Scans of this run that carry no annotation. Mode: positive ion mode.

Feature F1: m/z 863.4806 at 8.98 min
pic 91.902 intensité 193
pic 95.085 intensité 197
pic 125.115 intensité 142
pic 270.987 intensité 486
pic 288.997 intensité 141
pic 313.273 intensité 160
pic 329.027 intensité 739
pic 383.055 intensité 138
pic 583.255 intensité 999
pic 607.256 intensité 636
pic 619.356 intensité 169

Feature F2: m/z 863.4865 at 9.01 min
pic 91.906 intensité 24
pic 165.099 intensité 27
pic 270.986 intensité 144
pic 314.279 intensité 40
pic 325.212 intensité 31
pic 329.028 intensité 159
pic 369.803 intensité 28
pic 581.236 intensité 47
pic 583.252 intensité 304
pic 607.254 intensité 149
pic 609.269 intensité 32
pic 786.745 intensité 30
pic 863.492 intensité 999

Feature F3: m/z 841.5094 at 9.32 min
pic 95.085 intensité 12
pic 149.021 intensité 14
pic 230.994 intensité 15
pic 249.005 intensité 14
pic 303.231 intensité 16
pic 313.273 intensité 23
pic 337.274 intensité 13
pic 341.052 intensité 11
pic 353.267 intensité 45
pic 359.260 intensité 12
pic 377.267 intensité 102
pic 379.282 intensité 19
pic 579.281 intensité 33
pic 585.263 intensité 24
pic 603.281 intensité 41
pic 615.496 intensité 999
pic 841.510 intensité 110

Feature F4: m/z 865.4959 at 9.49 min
pic 198.964 intensité 52
pic 270.986 intensité 147
pic 288.997 intensité 36
pic 327.230 intensité 41
pic 329.029 intensité 257
pic 445.230 intensité 45
pic 523.526 intensité 63
pic 545.202 intensité 41
pic 583.252 intensité 418
pic 609.269 intensité 245
pic 646.389 intensité 39
pic 865.508 intensité 999

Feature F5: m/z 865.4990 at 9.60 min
pic 91.905 intensité 29
pic 95.086 intensité 21
pic 103.129 intensité 15
pic 183.122 intensité 20
pic 198.967 intensité 24
pic 212.978 intensité 18
pic 259.891 intensité 20
pic 270.986 intensité 93
pic 288.996 intensité 36
pic 313.277 intensité 20
pic 327.229 intensité 36
pic 329.028 intensité 171
pic 339.289 intensité 59
pic 340.295 intensité 44
pic 529.562 intensité 20
pic 583.253 intensité 349
pic 609.266 intensité 203
pic 865.508 intensité 999

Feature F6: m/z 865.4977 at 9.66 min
pic 109.101 intensité 25
pic 125.937 intensité 22
pic 154.094 intensité 19
pic 182.971 intensité 23
pic 270.987 intensité 103
pic 288.997 intensité 26
pic 301.211 intensité 29
pic 327.228 intensité 41
pic 329.029 intensité 175
pic 339.290 intensité 69
pic 340.294 intensité 69
pic 417.110 intensité 22
pic 566.315 intensité 22
pic 583.254 intensité 371
pic 609.269 intensité 186
pic 865.508 intensité 999

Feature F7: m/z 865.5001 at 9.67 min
pic 75.911 intensité 18
pic 81.097 intensité 20
pic 91.903 intensité 22
pic 270.986 intensité 129
pic 286.984 intensité 24
pic 301.213 intensité 31
pic 327.226 intensité 34
pic 329.028 intensité 215
pic 339.290 intensité 92
pic 340.294 intensité 58
pic 449.972 intensité 23
pic 454.145 intensité 21
pic 583.254 intensité 389
pic 604.544 intensité 43
pic 609.268 intensité 187
pic 865.508 intensité 999

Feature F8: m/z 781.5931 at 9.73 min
pic 116.071 intensité 36
pic 166.123 intensité 44
pic 176.107 intensité 61
pic 217.170 intensité 270
pic 218.154 intensité 999
pic 235.181 intensité 322
pic 281.186 intensité 198
pic 302.212 intensité 205
pic 320.223 intensité 79
pic 334.311 intensité 32
pic 354.242 intensité 95
pic 371.270 intensité 134
pic 372.254 intensité 200
pic 389.282 intensité 122
pic 403.296 intensité 61
pic 404.283 intensité 69
pic 421.308 intensité 62
pic 527.421 intensité 103
pic 545.433 intensité 274
pic 563.442 intensité 57
pic 591.518 intensité 81
pic 653.528 intensité 69
pic 681.518 intensité 34
pic 685.550 intensité 47
pic 699.530 intensité 161
pic 713.548 intensité 100
pic 731.557 intensité 478
pic 763.586 intensité 48

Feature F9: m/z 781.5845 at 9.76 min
pic 91.903 intensité 55
pic 116.071 intensité 42
pic 176.107 intensité 60
pic 217.170 intensité 205
pic 218.154 intensité 999
pic 235.181 intensité 343
pic 281.187 intensité 228
pic 302.212 intensité 126
pic 303.209 intensité 42
pic 320.222 intensité 90
pic 354.245 intensité 74
pic 371.269 intensité 107
pic 372.253 intensité 195
pic 389.281 intensité 76
pic 404.282 intensité 61
pic 421.307 intensité 57
pic 527.422 intensité 130
pic 545.431 intensité 304
pic 563.445 intensité 42
pic 591.517 intensité 157
pic 653.524 intensité 54
pic 685.547 intensité 50
pic 699.532 intensité 137
pic 703.566 intensité 52
pic 713.546 intensité 68
pic 731.559 intensité 351
pic 745.583 intensité 44
pic 763.573 intensité 60

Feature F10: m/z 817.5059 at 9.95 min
pic 84.997 intensité 22
pic 91.905 intensité 26
pic 95.006 intensité 20
pic 95.086 intensité 24
pic 212.180 intensité 28
pic 337.181 intensité 25
pic 353.267 intensité 152
pic 539.264 intensité 41
pic 579.281 intensité 109
pic 591.497 intensité 999
pic 700.627 intensité 34
pic 796.464 intensité 28

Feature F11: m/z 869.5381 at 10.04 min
pic 91.905 intensité 41
pic 379.282 intensité 150
pic 405.298 intensité 45
pic 476.343 intensité 34
pic 605.294 intensité 80
pic 643.528 intensité 999
pic 684.258 intensité 39
pic 849.993 intensité 45
pic 869.541 intensité 115

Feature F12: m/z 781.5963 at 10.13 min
pic 108.984 intensité 32
pic 176.107 intensité 81
pic 217.171 intensité 280
pic 218.154 intensité 999
pic 235.181 intensité 380
pic 260.132 intensité 38
pic 280.870 intensité 36
pic 281.186 intensité 227
pic 302.211 intensité 118
pic 320.222 intensité 103
pic 344.263 intensité 45
pic 354.246 intensité 68
pic 371.270 intensité 71
pic 372.254 intensité 225
pic 373.290 intensité 33
pic 389.282 intensité 74
pic 403.292 intensité 33
pic 484.715 intensité 40
pic 527.424 intensité 157
pic 545.433 intensité 260
pic 563.442 intensité 52
pic 653.524 intensité 43
pic 699.530 intensité 128
pic 713.549 intensité 48
pic 731.558 intensité 375

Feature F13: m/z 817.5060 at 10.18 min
pic 91.902 intensité 41
pic 96.854 intensité 36
pic 313.275 intensité 42
pic 334.321 intensité 29
pic 342.974 intensité 34
pic 353.266 intensité 139
pic 497.854 intensité 34
pic 539.266 intensité 35
pic 579.285 intensité 97
pic 591.497 intensité 999
pic 685.801 intensité 33

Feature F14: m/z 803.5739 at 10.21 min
pic 91.902 intensité 47
pic 91.907 intensité 30
pic 166.948 intensité 26
pic 257.163 intensité 95
pic 475.314 intensité 66
pic 567.419 intensité 137
pic 785.564 intensité 342
pic 803.576 intensité 999

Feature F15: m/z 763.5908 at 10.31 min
pic 81.070 intensité 29
pic 91.906 intensité 36
pic 95.086 intensité 26
pic 116.071 intensité 31
pic 141.036 intensité 24
pic 217.169 intensité 44
pic 218.154 intensité 104
pic 226.074 intensité 27
pic 235.183 intensité 32
pic 302.212 intensité 224
pic 320.225 intensité 46
pic 326.250 intensité 66
pic 344.260 intensité 43
pic 354.243 intensité 554
pic 371.270 intensité 579
pic 372.206 intensité 51
pic 372.254 intensité 999
pic 389.282 intensité 215
pic 435.284 intensité 142
pic 481.275 intensité 45
pic 509.272 intensité 51
pic 574.491 intensité 59
pic 587.464 intensité 58
pic 653.525 intensité 92
pic 671.534 intensité 34
pic 681.520 intensité 153
pic 699.531 intensité 931

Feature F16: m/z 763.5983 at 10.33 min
pic 81.070 intensité 55
pic 116.071 intensité 44
pic 176.107 intensité 37
pic 217.170 intensité 227
pic 218.155 intensité 650
pic 235.181 intensité 242
pic 281.186 intensité 106
pic 302.212 intensité 266
pic 320.222 intensité 116
pic 354.243 intensité 565
pic 371.270 intensité 552
pic 372.206 intensité 50
pic 372.254 intensité 999
pic 373.286 intensité 40
pic 389.281 intensité 183
pic 435.287 intensité 136
pic 481.283 intensité 150
pic 509.271 intensité 100
pic 527.419 intensité 84
pic 545.430 intensité 132
pic 563.447 intensité 47
pic 574.486 intensité 43
pic 587.462 intensité 81
pic 653.527 intensité 127
pic 667.239 intensité 35
pic 681.517 intensité 126
pic 699.532 intensité 839
pic 731.557 intensité 102

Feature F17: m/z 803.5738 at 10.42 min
pic 91.904 intensité 85
pic 257.163 intensité 60
pic 324.175 intensité 39
pic 368.930 intensité 40
pic 541.370 intensité 60
pic 567.416 intensité 145
pic 737.510 intensité 42
pic 753.538 intensité 62
pic 785.560 intensité 278
pic 803.575 intensité 999

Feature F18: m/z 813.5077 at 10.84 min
pic 104.992 intensité 149
pic 116.992 intensité 77
pic 221.003 intensité 43
pic 255.796 intensité 33
pic 279.046 intensité 75
pic 299.194 intensité 52
pic 531.254 intensité 250
pic 541.273 intensité 44
pic 559.289 intensité 189
pic 645.553 intensité 38
pic 813.510 intensité 999

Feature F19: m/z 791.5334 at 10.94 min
pic 80.105 intensité 13
pic 91.906 intensité 32
pic 130.086 intensité 46
pic 141.866 intensité 15
pic 217.082 intensité 38
pic 239.064 intensité 151
pic 378.194 intensité 15
pic 430.463 intensité 18
pic 509.269 intensité 23
pic 511.290 intensité 23
pic 525.024 intensité 18
pic 537.313 intensité 123
pic 549.319 intensité 45
pic 615.496 intensité 37
pic 630.509 intensité 89
pic 713.382 intensité 17
pic 791.535 intensité 999

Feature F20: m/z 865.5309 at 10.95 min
pic 81.070 intensité 25
pic 104.992 intensité 107
pic 116.992 intensité 52
pic 160.983 intensité 83
pic 163.891 intensité 23
pic 212.169 intensité 30
pic 270.986 intensité 33
pic 279.046 intensité 79
pic 325.212 intensité 58
pic 329.029 intensité 77
pic 353.245 intensité 71
pic 557.271 intensité 308
pic 583.254 intensité 96
pic 585.294 intensité 114
pic 609.269 intensité 65
pic 807.730 intensité 30
pic 865.536 intensité 999

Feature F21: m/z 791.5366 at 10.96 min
pic 91.904 intensité 39
pic 130.087 intensité 43
pic 134.850 intensité 21
pic 185.056 intensité 21
pic 217.082 intensité 20
pic 239.064 intensité 140
pic 253.080 intensité 40
pic 254.174 intensité 18
pic 295.091 intensité 19
pic 352.136 intensité 17
pic 376.281 intensité 27
pic 388.283 intensité 17
pic 427.096 intensité 18
pic 506.399 intensité 17
pic 537.314 intensité 129
pic 549.315 intensité 51
pic 588.227 intensité 19
pic 616.495 intensité 21
pic 630.505 intensité 93
pic 705.120 intensité 16
pic 765.130 intensité 21
pic 786.162 intensité 16
pic 791.537 intensité 999

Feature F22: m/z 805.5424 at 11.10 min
pic 91.903 intensité 45
pic 91.907 intensité 34
pic 97.101 intensité 31
pic 173.127 intensité 27
pic 200.233 intensité 30
pic 224.052 intensité 24
pic 233.190 intensité 27
pic 366.840 intensité 25
pic 523.288 intensité 160
pic 537.305 intensité 103
pic 629.514 intensité 34
pic 742.991 intensité 27
pic 763.341 intensité 27
pic 805.544 intensité 999

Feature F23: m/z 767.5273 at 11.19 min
pic 91.902 intensité 14
pic 91.907 intensité 21
pic 95.086 intensité 21
pic 234.116 intensité 13
pic 497.276 intensité 36
pic 511.288 intensité 116
pic 525.303 intensité 109
pic 550.326 intensité 14
pic 577.480 intensité 40
pic 767.527 intensité 999

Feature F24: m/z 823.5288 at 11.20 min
pic 104.992 intensité 35
pic 120.988 intensité 42
pic 144.987 intensité 28
pic 221.003 intensité 54
pic 345.691 intensité 29
pic 349.214 intensité 163
pic 361.269 intensité 103
pic 823.529 intensité 999

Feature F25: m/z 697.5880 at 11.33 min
pic 76.038 intensité 17
pic 121.910 intensité 14
pic 173.092 intensité 18
pic 387.335 intensité 106
pic 388.318 intensité 116
pic 409.117 intensité 19
pic 433.341 intensité 60
pic 478.120 intensité 16
pic 489.181 intensité 17
pic 549.650 intensité 15
pic 697.586 intensité 999

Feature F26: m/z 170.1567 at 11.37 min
pic 111.117 intensité 224
pic 128.143 intensité 999
pic 170.154 intensité 873

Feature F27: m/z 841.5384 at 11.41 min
pic 90.038 intensité 16
pic 104.992 intensité 96
pic 116.992 intensité 51
pic 118.972 intensité 30
pic 132.987 intensité 28
pic 159.003 intensité 27
pic 160.983 intensité 89
pic 221.003 intensité 40
pic 248.033 intensité 23
pic 279.046 intensité 98
pic 327.227 intensité 141
pic 383.252 intensité 42
pic 402.724 intensité 20
pic 541.275 intensité 47
pic 559.286 intensité 479
pic 566.668 intensité 24
pic 572.752 intensité 27
pic 823.538 intensité 49
pic 841.541 intensité 999

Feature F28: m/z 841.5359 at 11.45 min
pic 91.904 intensité 19
pic 96.922 intensité 19
pic 104.992 intensité 106
pic 116.992 intensité 48
pic 119.008 intensité 20
pic 132.987 intensité 20
pic 144.987 intensité 25
pic 160.983 intensité 63
pic 208.930 intensité 20
pic 221.004 intensité 34
pic 279.045 intensité 79
pic 327.227 intensité 136
pic 383.254 intensité 20
pic 394.668 intensité 20
pic 533.269 intensité 21
pic 541.278 intensité 40
pic 545.433 intensité 20
pic 559.286 intensité 435
pic 646.065 intensité 21
pic 823.540 intensité 35
pic 841.540 intensité 999

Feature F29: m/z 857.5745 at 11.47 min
pic 85.028 intensité 71
pic 131.034 intensité 77
pic 239.064 intensité 64
pic 412.314 intensité 57
pic 544.070 intensité 57
pic 549.303 intensité 137
pic 577.335 intensité 106
pic 646.797 intensité 61
pic 650.368 intensité 73
pic 857.575 intensité 999

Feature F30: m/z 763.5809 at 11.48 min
pic 167.079 intensité 119
pic 213.085 intensité 52
pic 229.842 intensité 15
pic 323.692 intensité 15
pic 348.251 intensité 15
pic 463.315 intensité 329
pic 490.099 intensité 16
pic 542.725 intensité 15
pic 556.065 intensité 16
pic 591.496 intensité 55
pic 763.581 intensité 999

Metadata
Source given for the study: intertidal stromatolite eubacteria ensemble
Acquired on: Q Exactive
Study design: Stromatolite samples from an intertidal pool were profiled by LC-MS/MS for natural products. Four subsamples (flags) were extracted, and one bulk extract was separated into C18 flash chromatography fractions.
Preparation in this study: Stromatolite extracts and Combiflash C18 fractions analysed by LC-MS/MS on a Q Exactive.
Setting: intertidal pool
Project: South African Stromatolites 03/18 Scoenmakerskop
Accession: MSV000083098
